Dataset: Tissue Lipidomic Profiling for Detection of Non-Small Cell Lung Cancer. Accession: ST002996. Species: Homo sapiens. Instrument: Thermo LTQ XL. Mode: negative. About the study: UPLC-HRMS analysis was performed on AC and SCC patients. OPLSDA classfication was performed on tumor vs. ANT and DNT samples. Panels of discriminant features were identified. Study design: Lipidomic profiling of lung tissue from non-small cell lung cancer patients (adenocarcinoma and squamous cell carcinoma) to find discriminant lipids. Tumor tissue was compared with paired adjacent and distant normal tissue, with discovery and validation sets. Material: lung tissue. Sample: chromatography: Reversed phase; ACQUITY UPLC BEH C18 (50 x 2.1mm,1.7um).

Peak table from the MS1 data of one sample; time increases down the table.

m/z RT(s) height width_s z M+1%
1135.8878 843 4.6e4 21 - -
887.5606 843 4.0e4 11 - -
186.1122 843 4.0e4 14 - -
748.6057 845 5.2e5 14 1 53
875.6898 845 2.4e5 18 - -
701.5085 845 2.2e5 61 - -
941.6972 845 1.1e5 26 - -
774.6220 845 9.3e4 15 - -
702.6160 845 8.4e4 8 - -
762.5279 845 7.5e4 30 - -
982.7195 845 7.4e4 15 - -
905.7291 845 7.2e4 11 - -
119.0064 845 5.9e4 19 - -
1016.7236 845 4.6e4 17 - -
1139.3198 845 3.9e4 14 - -
139.0133 845 3.8e4 18 - -
848.6736 846 4.5e5 11 1 57
670.5902 846 3.3e5 12 1 46
697.6095 846 2.8e5 12 1 23
738.6602 846 1.3e5 9 - -
780.6314 846 8.4e4 12 1 41
731.4747 846 7.6e4 19 - -
723.6259 846 6.7e4 16 - -
729.6392 846 5.6e4 15 - -
1151.8241 846 4.7e4 11 - -
313.2380 846 3.9e4 15 - -
381.2793 846 3.6e4 9 - -
191.0185 847 2.1e5 46 - -
634.6125 847 1.3e5 9 1 40
1083.7615 847 1.1e5 20 1 78
1002.7529 847 1.1e5 17 1 70
840.6485 847 3.3e4 8 - -
710.6305 848 3.6e5 16 - -
834.6372 848 2.9e5 8 1 65
1057.7458 848 2.1e5 19 1 86
1069.7821 848 1.4e5 8 1 59
976.7364 848 1.0e5 14 1 63
885.5497 848 8.7e4 23 - -
821.6441 848 5.8e4 8 - -
700.5991 848 4.6e4 10 - -
165.0396 848 4.1e4 6 - -
900.7044 849 4.8e5 16 1 54
758.6061 849 3.8e5 9 1 47
836.6522 849 3.8e5 12 1 51
133.9980 849 3.8e5 8 - -
814.6308 849 2.2e5 7 1 46
1133.8144 849 9.4e4 20 1 92
1072.7570 849 7.3e4 10 - -
1184.8841 849 6.3e4 10 1 109
889.6717 849 5.2e4 15 - -
481.3313 849 4.6e4 95 - -
368.2670 849 4.3e4 8 - -
1165.7639 849 4.2e4 13 - -
609.5564 849 4.0e4 11 - -
118.0030 851 5.8e5 19 - -
886.6538 851 2.9e5 15 1 59
1183.8280 851 1.6e5 9 1 67
870.7009 851 1.5e5 11 - -
1028.7674 851 1.0e5 17 1 80
704.6544 851 6.9e4 7 - -
730.9684 851 3.9e4 6 - -
652.6242 853 2.3e5 7 1 37
132.0188 853 5.3e4 145 - -
890.6838 854 3.1e5 10 1 56
144.0188 854 3.9e4 105 - -
916.6999 855 4.7e5 12 1 66
683.6368 855 2.8e5 9 1 19
139.0054 855 2.4e5 22 - -
737.6413 855 1.1e5 7 - -
155.0083 855 8.8e4 32 - -
1148.8274 855 6.3e4 9 - -
926.6672 855 5.5e4 27 - -
1137.9008 855 5.4e4 7 - -
144.0651 855 4.8e4 10 - -
132.8662 855 4.6e4 12 - -
182.0175 855 4.3e4 10 - -
1033.7462 856 5.3e5 14 1 67
978.7514 856 1.7e5 12 1 44
952.7361 856 1.5e5 19 1 62
817.6472 856 1.3e5 11 1 41
876.7237 856 8.3e4 15 - -
1187.7467 856 6.6e4 25 - -
1046.7726 856 6.5e4 9 - -
213.0043 856 5.7e4 175 - -
775.9501 856 4.6e4 17 - -
146.0345 856 4.2e4 52 - -
986.7568 858 5.3e5 12 1 60
1048.7573 858 3.6e5 10 1 58
1159.8291 858 3.5e5 9 1 68
942.7170 858 1.2e5 16 1 68
726.6602 858 9.4e4 8 - -
135.9694 858 8.3e4 28 - -
579.5339 858 8.1e4 8 - -
223.0272 858 7.4e4 17 - -
133.0127 858 7.2e4 20 - -
308.0981 858 6.4e4 34 - -
116.0238 858 6.2e4 182 - -
207.0035 858 4.5e4 15 - -
180.0036 858 3.7e4 40 - -
173.1170 858 3.2e4 11 - -
